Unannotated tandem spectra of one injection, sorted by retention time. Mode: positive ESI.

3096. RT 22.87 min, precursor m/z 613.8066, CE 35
Ion m/z:
591.5171; 506.0333; 357.0093; 596.4241
rel. int.:
100; 55; 35; 27

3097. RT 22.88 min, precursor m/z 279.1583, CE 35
Ion m/z:
205.0296; 149.1035; 237.9149; 121.0828; 166.8286; 161.1529; 197.1812
rel. int.:
100; 58; 18; 13; 10; 4; 3

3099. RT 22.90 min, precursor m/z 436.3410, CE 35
Ion m/z:
391.1428; 394.7870; 279.1271; 413.9077; 421.0103; 397.0114
rel. int.:
100; 3; 3; 3; 2; 2

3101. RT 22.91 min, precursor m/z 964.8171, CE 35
Ion m/z:
763.6271; 928.6094; 790.6325; 906.1758
rel. int.:
100; 41; 36; 17

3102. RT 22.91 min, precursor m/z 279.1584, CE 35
Ion m/z:
204.9353; 149.0307; 166.9034; 237.9233; 262.2067; 180.7783; 260.9709; 264.0068; 93.0652
rel. int.:
100; 18; 12; 7; 4; 4; 3; 3; 2

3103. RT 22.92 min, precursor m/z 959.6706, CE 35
Ion m/z:
276.6030
rel. int.:
100

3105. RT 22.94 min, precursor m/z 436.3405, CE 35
Ion m/z:
391.0732; 427.1697; 351.1298; 418.2263
rel. int.:
100; 19; 3; 2

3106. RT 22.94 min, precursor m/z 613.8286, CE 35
Ion m/z:
595.9091; 571.0042; 603.4550; 189.7858
rel. int.:
100; 45; 28; 26

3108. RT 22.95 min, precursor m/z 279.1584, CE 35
Ion m/z:
204.9239; 149.0193; 261.0689; 166.9484; 237.9291; 236.9261; 258.2936; 243.2712; 225.0850; 116.0203
rel. int.:
100; 21; 13; 12; 5; 3; 3; 3; 3; 2

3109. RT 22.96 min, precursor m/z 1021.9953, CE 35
Ion m/z:
890.1210; 778.1470; 790.1471; 891.0574; 679.0995; 566.3298; 678.1171; 962.3438; 729.1689; 658.3407
rel. int.:
100; 27; 26; 17; 14; 6; 6; 4; 4; 4

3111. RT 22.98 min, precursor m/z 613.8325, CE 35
Ion m/z:
559.6949; 567.4039; 522.4011; 596.2988; 595.6292; 371.9858; 568.6733; 301.0919
rel. int.:
100; 76; 52; 41; 23; 22; 19; 14

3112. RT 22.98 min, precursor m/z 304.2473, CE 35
Ion m/z:
286.9822; 262.8581; 286.1600; 264.0568; 259.0181; 280.8057; 258.0848; 199.1195; 218.8688; 281.7184
rel. int.:
100; 37; 36; 22; 12; 12; 6; 6; 4; 2

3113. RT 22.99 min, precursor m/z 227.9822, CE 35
Ion m/z:
186.9128; 210.2168; 209.1614
rel. int.:
100; 5; 5

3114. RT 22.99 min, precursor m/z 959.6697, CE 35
Ion m/z:
924.1426; 941.8577; 941.2207
rel. int.:
100; 38; 20

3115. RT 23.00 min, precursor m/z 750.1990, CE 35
Ion m/z:
732.9294; 740.3109; 714.0243; 741.4908
rel. int.:
100; 65; 20; 20

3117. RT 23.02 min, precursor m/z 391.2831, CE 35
Ion m/z:
279.9980; 148.9602; 278.7824; 149.9846; 261.0151; 167.0556; 362.9041; 114.1546; 261.8987; 374.0815
rel. int.:
100; 93; 61; 58; 43; 43; 30; 22; 19; 17

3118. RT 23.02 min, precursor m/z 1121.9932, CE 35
Ion m/z:
990.0654; 878.1139; 991.1353; 890.0416; 778.0166; 791.1531; 856.4088; 790.1930; 858.0940; 746.1769
rel. int.:
100; 38; 19; 18; 11; 8; 7; 7; 6; 6

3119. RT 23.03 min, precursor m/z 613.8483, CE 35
Ion m/z:
583.9780; 569.2454; 483.0034; 510.9595; 533.1500; 594.9136; 596.3596; 491.8298
rel. int.:
100; 55; 45; 29; 27; 20; 17; 11

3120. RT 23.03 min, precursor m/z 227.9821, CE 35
Ion m/z:
186.8682; 210.2525; 204.4824; 171.2862
rel. int.:
100; 5; 2; 2

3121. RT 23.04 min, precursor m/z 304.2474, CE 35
Ion m/z:
286.6903; 262.9756; 258.9297; 280.9040; 264.0075; 242.8180; 285.1834; 199.2029; 160.1755; 249.9743
rel. int.:
100; 72; 30; 18; 13; 12; 5; 5; 3; 3

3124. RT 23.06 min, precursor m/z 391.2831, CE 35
Ion m/z:
149.8738; 148.8818; 279.7911; 166.8459; 363.0354; 167.8857; 351.1494; 278.9523; 261.7176; 260.2740
rel. int.:
100; 87; 52; 26; 22; 21; 19; 12; 11; 10

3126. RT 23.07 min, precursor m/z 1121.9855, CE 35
Ion m/z:
990.0624; 890.0950; 991.0964; 678.3221; 878.9854; 877.9515; 766.1500; 777.9797; 971.1801; 891.1459
rel. int.:
100; 26; 15; 10; 9; 8; 7; 6; 5; 4

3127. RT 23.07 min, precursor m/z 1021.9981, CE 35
Ion m/z:
890.1941; 790.0262; 778.1531; 891.2496; 779.0261; 678.2791; 791.5164; 555.1630; 666.0465; 909.1409
rel. int.:
100; 32; 32; 22; 21; 12; 6; 6; 6; 5

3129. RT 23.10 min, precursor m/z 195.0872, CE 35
Ion m/z:
137.9543; 177.0408; 151.0398; 154.0924; 133.0837
rel. int.:
100; 6; 5; 4; 3

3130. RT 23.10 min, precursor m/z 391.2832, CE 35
Ion m/z:
148.8757; 150.0069; 166.9373; 279.9841; 261.2735; 385.0031; 348.2763; 375.2248; 350.9516; 373.9079
rel. int.:
100; 90; 59; 50; 26; 26; 16; 15; 13; 12

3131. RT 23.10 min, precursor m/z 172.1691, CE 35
Ion m/z:
130.9905; 154.9763; 131.8715; 154.0592; 88.9156
rel. int.:
100; 18; 12; 9; 6

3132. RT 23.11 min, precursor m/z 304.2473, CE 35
Ion m/z:
286.7869; 263.8032; 262.8802; 258.8584; 285.9082; 199.1446; 280.6883; 182.9938; 189.1246; 219.0298
rel. int.:
100; 34; 32; 12; 11; 10; 10; 7; 5; 4

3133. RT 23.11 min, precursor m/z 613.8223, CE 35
Ion m/z:
549.7959; 572.4370
rel. int.:
100; 55

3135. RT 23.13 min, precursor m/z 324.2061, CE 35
Ion m/z:
268.1633; 212.0611
rel. int.:
100; 4

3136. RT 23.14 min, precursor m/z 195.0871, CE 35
Ion m/z:
137.9687; 177.0685; 151.0408; 133.1073; 153.8770; 163.1190
rel. int.:
100; 6; 6; 6; 3; 2

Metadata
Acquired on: LTQ-FT (Thermo Fisher Scientific)
This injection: blank or medium control
Study: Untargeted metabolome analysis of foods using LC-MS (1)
